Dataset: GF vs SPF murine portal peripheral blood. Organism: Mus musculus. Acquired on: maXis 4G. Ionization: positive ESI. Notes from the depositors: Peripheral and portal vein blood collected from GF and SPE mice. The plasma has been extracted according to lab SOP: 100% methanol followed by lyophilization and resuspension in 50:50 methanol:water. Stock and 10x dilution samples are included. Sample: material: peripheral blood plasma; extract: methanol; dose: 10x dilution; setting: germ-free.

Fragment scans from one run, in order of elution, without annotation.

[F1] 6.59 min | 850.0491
808.0019:100 675.9839:28 809.0060:25 850.0430:15 359.9455:10 245.9135:9 658.9186:9 521.9615:9 246.0173:8 636.9753:8 788.2115:8 809.9985:8 259.0082:7 805.9338:7

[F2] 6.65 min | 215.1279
105.0566:100 131.9320:91 84.9607:32 132.9968:24 98.9877:24 149.0176:23 151.9376:22 171.1008:22 155.9810:21 213.0351:18 111.1164:18 149.9847:18 157.1022:17 150.8956:16

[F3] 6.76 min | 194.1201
194.1180:100 135.0440:76 107.9621:32 138.0701:19 153.9538:14 174.0833:12 130.9353:12 99.9893:11 141.9832:11 134.9691:10 159.0165:9 152.9329:9 157.0092:9 167.0725:9

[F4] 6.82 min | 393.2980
393.2925:100 146.0249:20 181.1218:19 139.0714:19 167.0313:19 288.9814:18 383.9856:18 336.9757:18 341.1519:16 268.9703:15 345.1124:15 338.9513:15 216.1180:14 187.0957:14

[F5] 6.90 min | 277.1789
277.1796:100 84.9602:27 235.1237:15 210.9733:13 149.0251:13 171.0097:13 193.9857:12 217.0437:12 259.0200:12 238.0458:12 273.0656:12 189.0185:11 89.0607:11 197.9667:11

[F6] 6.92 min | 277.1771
277.1792:100 251.0635:23 213.9235:22 160.9911:21 116.9286:14 211.0555:13 167.9193:13 193.9980:13 111.0847:12 158.9800:12 235.1229:12 97.0689:11 229.9913:11 231.9353:11

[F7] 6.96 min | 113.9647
91.0020:100 113.9649:49 92.0010:39 81.9968:35 90.9497:24 95.0161:12 86.9933:12 97.9661:9 85.9399:7 100.0034:7 100.9363:6

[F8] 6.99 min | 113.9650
91.0029:100 113.9655:87 100.0088:40 92.0007:26 81.0004:15 87.9939:14 112.0161:13 82.9938:12 90.9481:12 81.9958:11 97.0401:11 103.0111:10 81.9364:10 85.0647:9

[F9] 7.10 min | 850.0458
808.0037:100 850.0468:19 809.0081:19 563.9788:7 295.9389:7 370.9449:6 465.8798:6 390.1390:6 523.9583:6 676.9451:6 452.9635:5 694.0310:5 226.9225:5 236.9608:5

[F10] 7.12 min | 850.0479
807.9971:100 809.0033:18 227.9282:17 185.9549:11 675.9962:10 543.9355:9 368.8598:9 379.0307:9 474.2909:9 423.1346:9 634.9749:8 481.0087:8 235.9766:8 256.9664:8

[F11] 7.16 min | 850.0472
807.9987:100 809.0040:47 850.0446:26 675.9802:21 543.9624:19 437.1913:14 366.8722:12 706.0022:12 448.9673:11 676.3476:10 185.9570:10 245.9331:10 669.3608:10 364.8900:9

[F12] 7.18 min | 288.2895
288.2894:100 112.0889:21 113.0591:19 145.0177:17 119.0887:16 249.0293:16 223.0540:15 232.0780:15 166.9583:15 268.9414:14 130.9958:13 241.1469:13 281.9019:13 145.8951:12

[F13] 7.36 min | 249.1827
249.1834:100 131.0015:13 109.0656:10 197.1125:9 168.9218:8 151.9396:7 89.0596:7 247.0947:7 115.0091:6 157.0893:6 193.0847:6 214.0727:6 156.9816:5 191.0685:5

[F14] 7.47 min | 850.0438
808.0040:100 437.1949:89 438.1961:29 808.9843:22 850.0480:13 415.2182:12 676.0159:12 247.9336:11 675.9737:11 710.5921:11 207.0403:11 228.9149:10 543.7869:9 548.4081:9

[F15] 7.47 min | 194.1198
194.1185:100 135.0462:34 151.9484:24 149.0165:20 167.9503:16 154.0602:15 152.9285:15 169.9593:14 108.9612:13 152.9555:13 107.9613:13 187.0916:13 151.0294:12 158.0025:12

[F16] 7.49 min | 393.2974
393.3016:100 379.3181:38 149.0256:27 359.0448:23 313.0640:19 248.9076:18 150.9346:18 242.9091:17 386.0228:17 295.0669:17 314.9536:17 316.9883:16 383.6609:16 284.0559:16

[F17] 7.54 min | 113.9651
91.0022:100 113.9655:85 92.0002:52 101.0078:15 100.0077:14 90.9481:13 100.0284:12 81.9958:11 96.0492:11 107.9436:11

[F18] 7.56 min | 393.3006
393.3031:100 331.1843:19 127.0790:19 221.1590:19 308.9810:15 334.8777:15 197.1143:14 332.8332:14 191.1817:14 268.0762:14 298.9169:14 320.0735:13 330.1216:13 368.1834:13

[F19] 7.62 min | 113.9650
113.9662:100 91.0037:97 100.0090:69 92.0007:52 101.0065:18 108.0145:18 86.0151:17 109.0105:17 99.0062:16 90.9443:13 81.9997:12

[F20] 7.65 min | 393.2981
393.2953:100 248.8855:17 340.9149:17 352.1930:17 144.1021:14 89.0587:14 391.1844:13 331.8879:12 165.0933:12 233.0697:12 291.1823:12 310.9161:12 333.8575:12 241.0605:11

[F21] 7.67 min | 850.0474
808.0010:100 850.0526:31 809.0116:18 245.9382:11 229.9158:10 299.9337:8 655.9711:7 237.9771:7 544.9665:7 583.9680:6 544.8104:6 249.1836:5 319.9325:5 380.7414:5

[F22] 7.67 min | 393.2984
393.2971:100 312.9366:13 314.9065:11 336.8949:11 339.9124:11 331.9326:10 115.0708:10 281.1070:10 145.9651:9 178.9982:9 338.9902:9 305.2179:9 355.9630:9 230.0165:8

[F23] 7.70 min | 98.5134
87.0049:100 96.0111:43 78.0000:31 97.0012:24

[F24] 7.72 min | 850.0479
807.9984:100 850.0587:22 809.0140:22 245.9356:9 256.9930:9 676.9795:9 181.0187:8 167.9502:8 357.0316:7 185.9545:7 274.3219:7 382.9022:6 223.9342:6 550.6022:6

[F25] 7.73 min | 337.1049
337.1017:100 171.1117:11 266.1121:11 175.1132:11 105.0689:11 160.9028:11 298.9566:11 262.1160:10 123.1199:10 193.8769:9 173.0165:9 293.9133:9 114.9158:8 226.9745:8

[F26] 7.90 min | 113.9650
91.0040:100 113.9650:96 90.9490:34 92.0000:19 101.0059:17 91.9459:10 97.0639:10 107.9444:9 89.9517:7 95.0506:6 89.9977:4 86.9904:3

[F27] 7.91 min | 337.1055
337.1091:100 296.0031:15 272.8827:14 217.0147:13 261.1152:13 308.8948:13 219.2148:13 227.0269:13 319.1937:12 318.0006:12 302.1778:11 140.9987:11 222.9421:11 158.9260:11

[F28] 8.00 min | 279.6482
240.1014:100 184.0732:56 162.9486:33 125.0003:26 166.0610:25 86.0975:17 154.9426:16 221.1505:16 181.0269:16 104.1058:15 180.9550:13 254.9631:13 263.0539:12 136.9350:11

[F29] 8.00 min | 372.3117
372.3085:100 85.0314:36 129.0543:36 86.0338:16 280.1474:15 242.9095:12 283.1687:10 262.8920:9 337.2639:9 337.2068:9 181.0312:8 109.1028:8 349.0153:8 204.9568:8

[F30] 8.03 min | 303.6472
240.0999:100 136.9327:60 210.0907:30 130.9992:30 184.0753:24 234.9462:24 175.0004:20 227.1289:19 166.9379:18 106.0069:17 232.9495:17 274.1158:17 255.1033:16 210.1899:16

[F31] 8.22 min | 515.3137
146.9819:100 515.3116:81 240.1003:75 459.2505:64 313.2696:56 86.0980:27 104.1068:27 184.0757:26 257.2491:18 314.2801:12 242.9192:11 210.9682:11 208.0057:11 433.1953:11

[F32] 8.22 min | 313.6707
240.1005:100 277.1565:84 104.1099:56 184.0732:52 154.9392:38 272.1836:38 190.9974:36 295.1942:35 229.0319:32 286.1606:32 112.9938:31 309.8979:29 127.0781:27 85.0980:27

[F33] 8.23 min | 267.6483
240.1026:100 184.0752:97 86.0987:91 221.1523:76 241.1026:56 194.1327:54 168.9316:41 242.8745:40 172.9997:38 186.9503:38 224.1580:37 258.0574:36 191.1313:35 180.9560:34

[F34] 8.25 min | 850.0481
808.0031:100 809.0062:30 850.0468:14 675.9912:11 809.9948:9 245.9366:9 198.9666:7 246.9240:6 349.8624:6 431.9445:6 848.3922:6 790.0101:6 313.1389:6 291.1386:5

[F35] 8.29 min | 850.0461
808.0032:100 850.0467:28 809.0004:28 675.9766:17 366.0716:10 319.9314:10 454.0888:10 843.9375:9 564.6904:9 245.9407:9 227.9306:8 662.6284:8 429.8644:8 431.9614:8

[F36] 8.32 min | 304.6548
86.0975:100 184.0746:66 274.9228:42 273.9138:36 268.1486:35 137.0080:34 246.0199:34 198.9722:33 203.1075:33 217.9224:33 280.2655:33 192.8893:31 194.9088:28 211.0336:28

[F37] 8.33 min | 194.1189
194.1165:100 135.0441:84 134.9780:32 170.9638:22 187.9652:21 105.0334:20 151.9563:20 151.1476:19 172.9827:19 179.9837:18 136.0463:17 113.9450:16 158.0520:16 188.9318:16

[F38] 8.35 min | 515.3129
515.3141:100 104.1085:81 459.2481:43 313.2740:17 478.3261:15 162.9475:10 86.0983:10 184.0744:9 146.9844:7 460.2520:7 180.9595:5 105.1127:5 485.7812:5 136.9331:4

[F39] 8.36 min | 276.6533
214.9406:100 178.9206:84 254.9612:79 274.0151:72 85.1055:67 83.0919:60 184.0741:60 165.1669:55 240.0831:55 268.1505:55 198.9666:54 235.1747:52 166.0589:51 224.1075:51

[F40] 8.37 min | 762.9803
104.1090:100 762.9782:89 184.0754:22 518.3180:17 459.2550:16 162.9486:14 313.2770:13 515.3093:12 460.2506:10 478.3254:9 485.7759:7 496.3378:6 180.9595:6 437.2027:6

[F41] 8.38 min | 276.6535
160.9388:100 178.9193:80 252.0424:80 166.9399:76 173.1313:76 231.0914:72 255.8797:72 214.9441:70 228.0006:68 248.0197:68 275.1454:68 192.9625:66 202.8948:66 189.0036:64

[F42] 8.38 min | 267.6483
184.0737:100 131.0018:68 104.1091:61 167.0455:51 210.9682:44 162.9486:44 112.9922:30 180.9571:25 185.0762:22 125.0057:22 203.1382:21 154.9435:17 97.1024:16 240.0909:16

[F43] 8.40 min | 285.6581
104.1077:100 206.8905:84 175.0486:78 261.9147:70 224.9425:64 253.2515:61 139.0178:60 182.9953:60 260.9245:58 184.0739:57 139.1133:55 155.0410:55 163.1525:55 190.9305:55

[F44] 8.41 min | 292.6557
184.0731:100 240.0989:60 131.0030:35 162.9480:21 167.0453:21 124.9997:20 211.0586:19 146.9754:19 104.1077:18 93.0716:17 269.0201:17 187.0281:16 79.0529:16 198.9633:15

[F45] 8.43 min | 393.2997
393.2972:100 345.2061:15 391.2672:14 364.6878:10 288.9013:9 339.2177:9 391.1835:9 337.8629:8 377.1625:8 306.8773:7 336.9123:7 301.1090:7 218.0160:7 157.0180:7

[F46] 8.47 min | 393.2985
393.2944:100 325.0523:16 300.9710:16 314.9955:15 333.1765:14 333.1321:14 343.2737:13 152.9542:12 334.9636:12 269.9409:12 277.0550:12 350.0594:11 253.0567:11 384.4023:11

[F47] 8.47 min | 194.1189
194.1199:100 135.0457:90 107.9602:40 180.0212:38 169.9648:33 149.0095:31 151.9499:23 173.0209:23 133.0905:22 107.0475:19 113.0325:19 172.9600:18 140.9487:16 152.9768:16

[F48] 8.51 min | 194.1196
194.1187:100 135.0440:20 160.0948:10 137.9927:10 107.9601:10 151.9791:10 148.9878:9 153.9529:9 178.9986:8 158.0548:8 152.9710:7 138.0732:6 170.9998:6 98.9881:6

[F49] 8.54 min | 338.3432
338.3410:100 321.3155:19 121.1032:14 107.0845:13 135.1147:12 163.1509:12 128.1073:11 285.9474:11 248.9521:11 149.1310:11 111.1169:10 83.0849:9 296.9685:9 277.8459:9

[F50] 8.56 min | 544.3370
544.3379:100 104.1082:55 485.2630:49 541.8312:35 541.3306:28 486.2657:17 542.3303:16 339.2886:11 184.0747:11 146.9819:10 86.0993:9 124.9996:6 487.2778:5 162.9474:5

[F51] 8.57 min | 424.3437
424.3416:100 368.1905:20 369.1183:16 361.2365:15 177.9348:14 184.0759:14 215.0018:14 290.1664:14 318.9231:14 255.1536:14 327.1175:13 345.6605:13 296.9035:12 256.9978:12

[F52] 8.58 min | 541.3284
104.1070:100 541.3284:92 485.2629:59 498.4953:18 184.0741:13 86.0956:11 339.2932:11 507.9924:11 486.2743:9 507.5005:8 323.9861:8 321.2054:8 106.1198:7 136.9229:7

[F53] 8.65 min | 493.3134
184.0762:100 493.3126:57 104.1070:25 345.1499:16 137.0630:15 370.4124:15 456.0924:14 265.9614:13 450.8159:12 158.9060:12 158.9472:12 255.2113:12 208.1094:12 259.1649:12

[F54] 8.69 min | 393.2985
393.2998:100 333.9439:21 225.0508:15 265.2469:15 256.8665:13 357.1370:13 131.0021:13 171.0192:12 177.0111:12 184.9832:12 214.8660:12 209.1192:12 324.0624:11 209.0346:11

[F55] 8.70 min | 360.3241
360.3203:100 83.0924:18 193.9709:18 344.9014:17 204.9988:15 285.1946:15 184.0652:15 319.0559:14 341.2573:14 185.9650:14 191.0724:13 127.0780:12 169.0900:12 335.2991:12

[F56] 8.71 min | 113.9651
113.9652:100 100.0070:59 92.0009:44 90.9485:32 99.0090:20 81.9973:15 91.0026:12 100.9498:11

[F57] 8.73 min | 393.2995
393.2990:100 147.9617:11 363.9655:11 364.9446:10 255.8806:10 372.1950:9 209.1094:9 370.2035:9 332.0927:9 351.0691:8 227.0259:8 253.8847:8 303.8710:8 99.0445:8

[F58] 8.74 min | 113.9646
113.9645:100 104.0105:59 91.0015:50 100.0065:29 101.0061:26 108.9605:25 103.0118:25 92.0002:23 90.9512:19 100.9424:14 81.9957:8

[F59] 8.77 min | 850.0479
807.9955:100 809.0060:57 850.0492:33 83.0254:21 217.9148:12 256.9268:11 810.0300:11 263.9483:11 302.8539:10 313.0884:10 443.0745:10 740.3149:10 169.0869:10 376.2782:10

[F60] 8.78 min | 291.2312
291.2293:100 173.8965:25 112.0174:24 131.0083:20 222.9869:18 157.0039:17 257.0608:17 251.0112:16 243.8184:14 269.9854:14 218.9956:13 212.8679:13 228.9774:13 137.0126:10

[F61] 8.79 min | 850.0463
808.0050:100 675.9856:23 850.0460:13 297.9337:11 563.9578:11 299.9309:10 530.4408:10 246.9234:10 249.1568:9 471.0247:9 360.9282:9 809.0085:9 257.2235:8 347.9893:8

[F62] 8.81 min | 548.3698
548.3685:100 184.0727:98 104.1090:27 185.0761:17 86.0976:16 125.0007:16 530.3560:14 526.9968:14 526.4987:11 527.5052:10 418.1943:9 378.8704:9 248.8956:9 385.6979:9

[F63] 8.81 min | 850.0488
807.9985:100 809.0057:24 675.9868:13 850.0507:9 227.9270:8 299.9284:7 339.9478:7 601.0677:5 236.9625:5 455.3874:5 435.0582:5 636.9712:5 637.2110:5 370.9383:5

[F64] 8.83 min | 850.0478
808.0020:100 850.0439:20 809.0059:16 675.9771:10 583.9767:7 524.3407:7 629.5941:7 423.7745:6 171.0212:6 563.9688:6 717.0076:6 158.0042:6 338.8677:6 338.7639:5

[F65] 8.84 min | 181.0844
181.0842:100 159.9679:39 123.0433:36 141.9595:31 97.9710:30 123.0815:18 157.9367:16 135.1194:13 125.9660:10 155.9758:10 98.9993:9 140.9230:8 152.0262:7 158.9752:7

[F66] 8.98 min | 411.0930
411.0965:100 409.2272:13 151.1568:10 162.1039:9 341.2412:9 296.1996:9 165.9777:9 353.1611:9 201.0677:8 203.8799:8 132.9907:8 391.2527:8 277.1481:8 307.1922:8

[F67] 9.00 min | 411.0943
411.0969:100 109.0981:20 176.9141:16 195.0977:14 131.0009:14 209.1322:13 257.1357:13 222.1595:13 80.9494:12 146.9800:12 237.8886:12 102.1249:11 138.9872:10 351.2210:10

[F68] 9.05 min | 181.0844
181.0837:100 159.9723:26 142.9407:22 140.9628:18 88.9331:17 130.9667:15 165.1223:15 163.1483:14 123.0405:14 113.9616:14 125.9907:13 126.9715:13 140.9452:12 153.0103:12

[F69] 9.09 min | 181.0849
181.0857:100 123.0431:23 159.9700:18 141.9218:14 117.9292:14 97.9658:12 94.9904:12 129.0269:10 113.9616:10 157.9320:9 118.9475:9 140.9616:8 137.1192:7 141.9607:7

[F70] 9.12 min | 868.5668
868.5690:100 104.1101:36 233.1904:14 135.1156:13 301.1654:13 176.0342:11 290.6872:11 444.9614:11 147.0789:11 98.1077:10 589.3424:10 507.2368:10 607.5336:9 165.0891:9

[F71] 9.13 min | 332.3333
332.3333:100 91.0552:23 310.1681:21 104.1080:16 240.1067:15 267.2667:14 256.0106:14 232.0946:12 308.1734:11 313.0527:11 314.0312:10 291.1740:10 292.8925:10 130.0928:9

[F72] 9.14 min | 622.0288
622.0292:100 540.0062:14 331.9538:5 558.0195:5 477.9942:4 244.9214:3 104.1081:3 455.9921:3 248.9191:3 246.9189:3 287.9491:3 290.9223:2 274.9292:2 227.9283:2

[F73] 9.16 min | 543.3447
543.3445:100 487.2810:99 104.1090:97 341.3069:27 506.3603:20 146.9816:19 488.2842:16 86.0995:12 124.9995:10 184.0728:9 498.5081:8 163.9472:7 181.0279:7 342.3106:6

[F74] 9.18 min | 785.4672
785.4637:100 184.0727:22 104.1082:9 781.5222:7 125.0021:6 315.1794:3 460.4072:3 299.0877:3 782.5200:3 225.1361:3 274.9816:3 327.1324:3 379.9786:3 413.0557:3

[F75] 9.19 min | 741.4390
741.4377:100 287.1530:3 183.1001:2 491.2467:2 315.1771:2 737.5170:2 104.1088:2 229.1088:2 737.4777:2 389.1985:2 487.2696:2 369.1928:2 487.1865:1 727.0123:1

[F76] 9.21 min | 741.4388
741.4367:100 104.1067:5 695.4218:4 228.9545:3 436.1690:3 737.4990:3 646.2724:2 401.0090:2 663.0928:2 685.7433:2 738.5090:2 213.1084:2 487.2923:2 383.1153:2

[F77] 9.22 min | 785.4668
785.4614:100 184.0736:53 162.9452:11 155.0673:10 456.1213:9 782.5081:9 423.2107:9 558.8424:9 744.9740:8 527.9788:8 86.0979:8 240.0638:8 454.7882:8 636.7704:8

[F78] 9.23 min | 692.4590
692.4560:100 233.1951:11 199.0621:8 183.0622:7 447.2610:7 624.2480:6 121.0684:6 328.3594:6 379.1686:6 214.0837:6 651.5714:6 209.1140:5 217.1727:5 366.2548:5

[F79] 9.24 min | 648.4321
648.4321:100 277.2145:14 227.0898:11 271.1513:8 447.2582:7 545.2977:7 175.1029:6 346.6661:6 632.4169:6 497.3275:5 488.2763:5 178.1138:5 287.7643:5 322.2470:5

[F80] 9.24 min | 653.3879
653.3877:100 227.0901:2 650.4305:2 315.1843:1 227.1252:1 582.2969:1 620.2885:1 573.0364:1 599.0871:1 169.0488:1 329.3954:1 566.2011:1 651.1744:1 233.1123:1

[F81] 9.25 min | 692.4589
692.4594:100 233.1865:30 271.1573:27 271.1165:20 165.0974:17 144.0995:17 299.1592:17 393.8406:17 467.2273:17 104.1081:15 547.7961:15 287.1001:15 514.2230:15 121.0603:14

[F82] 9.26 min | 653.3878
653.3894:100 650.4338:3 190.1244:2 131.0939:1 329.9676:1 465.1149:1 582.3060:1 126.0665:1 192.0815:1 363.1610:1 529.0270:1 105.1269:1 472.0230:1 649.4338:1

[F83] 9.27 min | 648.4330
648.4335:100 277.2203:15 233.1915:15 315.1703:11 184.0728:10 89.0619:10 375.0573:10 161.0801:9 404.2001:8 517.1145:8 524.0875:8 147.0843:7 121.0652:7 133.0928:7

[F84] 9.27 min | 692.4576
692.4567:100 233.1888:30 273.1000:25 185.1105:24 323.1253:24 531.8578:23 321.2498:23 171.0987:22 623.6228:22 690.1042:21 587.0442:20 675.0546:20 208.8627:19 337.0178:19

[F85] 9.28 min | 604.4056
604.4078:100 133.0866:15 89.0618:13 277.2170:13 233.1882:13 209.1136:11 559.3854:10 278.2182:10 148.0853:8 447.2468:8 165.0984:6 260.9541:6 538.2197:6 516.1614:6

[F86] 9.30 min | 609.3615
609.3615:100 606.4173:4 266.9269:3 155.1121:3 297.3347:3 536.0500:3 228.9496:2 306.0654:2 228.0943:2 418.1970:2 251.9680:2 417.3444:2 214.0826:2 272.9932:2

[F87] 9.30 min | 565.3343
565.3356:100 478.1381:1 156.0736:1 246.1018:1 563.3835:1 234.0093:1 254.9844:1 325.1947:1 379.2459:1 450.9816:1 554.0079:1 167.0390:1 560.4623:1 279.1206:1

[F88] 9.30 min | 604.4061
604.4092:100 233.1948:47 559.3872:26 342.3129:23 546.3555:21 277.2170:20 271.1196:15 244.9330:14 205.1059:13 248.8548:13 410.1093:13 511.2797:12 121.0677:11 368.9735:11

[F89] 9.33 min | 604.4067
604.4025:100 277.2121:48 447.2643:38 579.1575:36 233.1923:35 341.3045:32 559.3978:30 260.9645:25 293.1653:23 321.2518:22 296.9468:21 428.2339:20 268.0873:19 302.8593:19

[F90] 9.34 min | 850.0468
807.9998:100 809.0048:31 850.0493:24 299.9261:16 411.9474:10 563.9655:10 800.5563:9 435.4520:9 675.9806:9 421.7506:8 173.9858:8 153.0268:8 381.9456:7 393.7479:7

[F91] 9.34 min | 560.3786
560.3771:100 205.1058:26 243.0885:21 259.0595:21 347.9801:20 374.1582:20 357.0335:18 471.3063:18 177.0170:18 251.0289:17 266.9840:17 391.0495:17 423.2513:17 113.0640:17
